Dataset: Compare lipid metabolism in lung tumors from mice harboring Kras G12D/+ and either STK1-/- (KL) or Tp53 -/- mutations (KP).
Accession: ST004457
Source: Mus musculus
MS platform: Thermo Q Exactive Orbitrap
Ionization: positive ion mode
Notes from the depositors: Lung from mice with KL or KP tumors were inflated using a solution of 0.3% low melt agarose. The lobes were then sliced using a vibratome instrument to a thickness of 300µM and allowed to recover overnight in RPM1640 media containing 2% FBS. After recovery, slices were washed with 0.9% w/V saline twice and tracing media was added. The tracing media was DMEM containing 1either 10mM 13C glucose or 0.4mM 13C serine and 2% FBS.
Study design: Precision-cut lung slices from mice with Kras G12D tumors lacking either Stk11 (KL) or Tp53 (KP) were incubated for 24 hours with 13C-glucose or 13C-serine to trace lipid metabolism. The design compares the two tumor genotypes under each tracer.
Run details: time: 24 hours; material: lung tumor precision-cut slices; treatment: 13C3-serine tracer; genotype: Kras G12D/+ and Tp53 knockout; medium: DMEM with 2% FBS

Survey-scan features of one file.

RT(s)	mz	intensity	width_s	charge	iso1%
671	726.504	5.2e6	5	1	39
671	1408.038	2.6e6	5	1	77
671	855.558	9.4e5	17	-	-
671	1458.051	7.0e5	4	1	66
671	907.610	6.9e5	3	-	-
671	892.590	5.6e5	4	-	-
671	897.622	3.0e6	4	1	51
671	721.585	2.3e6	5	1	51
671	677.559	2.2e6	6	1	55
671	1660.090	1.9e6	3	1	116
671	708.534	1.7e6	9	-	-
671	615.535	1.2e6	4	1	38
671	809.563	8.7e5	10	-	-
671	545.307	6.7e5	6	-	-
672	933.546	2.1e6	4	1	59
672	1677.114	7.3e5	3	-	-
672	784.585	5.5e5	5	-	-
672	587.540	8.7e5	5	-	-
673	774.564	3.2e6	7	1	39
673	1636.090	2.8e6	5	1	118
673	1613.092	1.2e6	3	1	40
673	763.558	1.2e6	4	1	34
673	847.569	1.0e6	5	1	50
673	746.533	7.3e5	6	-	-
673	1653.106	8.3e5	14	1	100
673	1651.092	7.9e5	14	-	-
673	980.863	6.3e5	6	-	-
673	865.600	5.8e5	5	-	-
674	931.604	2.7e6	8	-	-
674	1591.080	1.4e6	3	1	96
674	925.516	6.0e5	10	-	-
674	1477.046	5.5e5	7	-	-
675	920.769	3.3e6	53	-	-
675	662.476	2.0e6	7	-	-
675	854.554	1.9e6	15	-	-
675	853.557	1.5e6	6	-	-
675	760.548	1.2e6	5	-	-
675	952.824	1.1e6	42	-	-
675	645.545	1.0e6	6	1	41
675	830.772	9.6e5	23	-	-
675	930.820	9.6e5	9	-	-
675	622.480	8.4e5	5	-	-
675	864.793	6.9e5	9	-	-
675	1750.122	4.9e6	5	1	104
675	910.549	3.3e6	8	-	-
675	1791.148	2.8e6	5	1	114
675	583.324	1.8e6	7	1	40
675	889.796	1.6e6	10	1	55
675	1649.085	1.1e6	12	-	-
675	936.837	1.1e6	9	-	-
675	768.551	1.0e6	4	-	-
675	882.571	1.0e6	6	1	56
675	622.573	9.0e5	6	-	-
675	822.564	8.2e5	6	-	-
675	864.595	8.2e5	4	-	-
675	835.789	7.1e5	9	-	-
676	764.533	2.6e6	14	-	-
676	1767.149	1.4e6	5	1	112
676	858.754	9.1e5	27	-	-
676	1664.113	6.3e5	8	-	-
676	718.582	5.7e5	5	-	-
676	852.554	3.1e6	5	-	-
676	603.293	1.4e6	5	-	-
676	531.548	1.2e6	4	-	-
676	886.551	1.0e6	8	-	-
676	860.806	5.4e5	12	-	-
677	953.826	2.4e6	55	-	-
677	921.773	2.0e6	47	-	-
677	970.785	1.8e6	20	-	-
677	672.541	1.6e6	5	1	50
677	692.593	1.5e6	4	-	-
677	513.537	1.3e6	4	1	37
677	531.462	9.9e5	23	-	-
677	674.584	8.4e5	4	-	-
677	1728.125	7.5e5	7	-	-
677	932.859	6.5e5	15	-	-
677	773.552	6.0e5	7	-	-
677	537.313	5.9e5	4	-	-
677	895.842	5.6e5	12	-	-
677	765.537	5.4e6	14	-	-
677	862.786	3.6e6	36	1	56
677	805.575	3.2e6	7	-	-
677	929.816	2.6e6	51	-	-
677	831.776	1.4e6	15	-	-
677	1650.088	1.1e6	9	-	-
677	861.764	9.5e5	10	1	39
677	935.865	7.2e5	13	-	-
677	795.558	6.6e5	16	-	-
677	859.757	6.2e5	18	-	-
678	822.745	5.4e6	27	-	-
678	950.817	4.0e6	54	-	-
678	832.570	3.6e6	9	1	39
678	886.822	2.1e6	28	-	-
678	930.847	2.1e6	28	-	-
678	734.569	1.8e6	6	1	48
678	929.838	1.8e6	17	-	-
678	829.768	1.7e6	16	-	-
678	933.859	1.3e6	13	-	-
678	1723.101	1.3e6	5	1	144
678	828.766	1.1e6	8	-	-
678	914.817	1.1e6	7	1	62
678	799.585	9.4e5	5	-	-
678	1652.097	8.9e5	9	-	-
678	856.569	8.3e5	4	-	-
678	974.797	8.3e5	4	-	-
678	857.779	7.1e5	8	-	-
678	814.478	7.1e5	9	-	-
678	686.512	6.2e5	9	-	-
678	823.548	2.3e6	5	1	70
678	649.401	2.1e6	4	1	43
678	512.197	1.2e6	14	-	-
678	1663.109	8.1e5	6	-	-
678	932.769	7.7e5	11	-	-
678	1479.063	6.4e5	8	1	110
678	686.476	5.4e5	6	-	-
679	806.578	1.3e6	7	-	-
679	1675.098	1.1e6	5	1	117
679	752.727	6.0e5	17	-	-
679	736.528	6.0e5	4	-	-
679	856.595	3.2e6	5	1	43
679	742.537	2.9e6	17	-	-
679	873.622	2.6e6	6	1	49
679	565.519	1.2e6	10	1	50
679	727.576	1.2e6	6	-	-
679	714.506	1.1e6	5	-	-
679	844.615	9.7e5	4	1	68
679	813.976	8.3e5	4	-	-
679	937.841	7.1e5	26	-	-
680	1699.101	2.2e6	6	1	96
680	760.201	1.3e6	5	1	65
680	1554.081	7.3e5	4	-	-
680	820.549	6.6e5	7	-	-
680	637.499	6.1e5	6	-	-
680	1611.085	6.0e5	3	-	-
680	776.718	5.7e5	21	-	-
680	662.511	4.8e6	6	1	51
680	1509.072	9.3e5	4	1	77
680	1624.079	8.2e5	7	-	-
680	1422.053	8.0e5	4	1	110
680	970.718	6.6e5	6	-	-
680	878.575	6.2e5	7	-	-
680	1458.054	6.1e5	4	1	73
680	851.563	6.1e5	11	-	-
681	736.490	3.0e6	5	1	41
681	1026.694	1.5e6	4	1	50
681	776.521	1.3e6	6	-	-
681	1617.095	7.6e5	9	1	132
681	823.569	6.5e5	2	-	-
681	1484.069	3.8e6	4	1	79
681	1434.054	1.8e6	5	1	69
681	1505.078	1.7e6	5	1	100
681	1529.079	1.2e6	5	1	132
681	797.531	1.2e6	6	1	59
681	1587.085	8.1e5	5	1	118
681	1612.088	7.0e5	6	-	-
681	935.561	6.6e5	6	-	-
681	563.540	6.1e5	16	-	-
682	1625.084	1.3e6	5	1	60
682	834.562	1.1e6	3	-	-
682	786.507	9.5e5	5	-	-
682	813.573	2.9e6	6	1	48
682	1542.074	9.0e5	7	1	85
682	1590.095	7.8e5	2	-	-
682	858.525	6.6e5	10	-	-
683	834.525	2.7e6	10	1	50
683	923.638	1.9e6	6	1	64
683	796.549	1.9e6	6	1	65
683	772.547	1.3e6	7	-	-
683	694.479	1.2e6	6	1	51
683	789.575	1.1e6	6	-	-
683	736.585	1.0e6	6	1	59
683	834.785	7.6e5	23	-	-
683	777.524	7.2e5	8	-	-
683	1600.080	6.3e5	5	1	112
683	821.531	6.3e5	6	-	-
683	888.829	5.6e5	15	-	-
683	716.578	1.0e6	5	-	-
684	810.562	2.5e6	4	1	60
684	814.596	9.7e5	5	-	-
684	768.494	6.2e5	6	-	-
684	774.711	2.2e6	39	1	69
684	887.825	1.6e6	8	-	-
684	786.563	1.1e6	6	1	80
684	763.548	9.5e5	4	-	-
684	818.562	5.8e5	8	-	-
685	591.534	3.9e6	6	1	41
685	715.575	2.9e6	6	-	-
685	721.646	1.4e6	4	1	72
685	914.611	1.1e6	5	-	-
685	827.590	1.0e6	5	1	56
685	949.795	1.0e6	10	-	-
685	1703.119	8.5e5	13	1	85
685	766.594	8.0e5	5	1	50
685	974.796	7.7e5	9	-	-
685	534.488	7.1e5	4	-	-
686	867.817	2.5e6	16	1	79
686	833.781	1.7e6	17	-	-
686	832.777	1.6e6	19	-	-
686	865.795	1.1e6	51	-	-
686	760.584	9.6e5	6	-	-
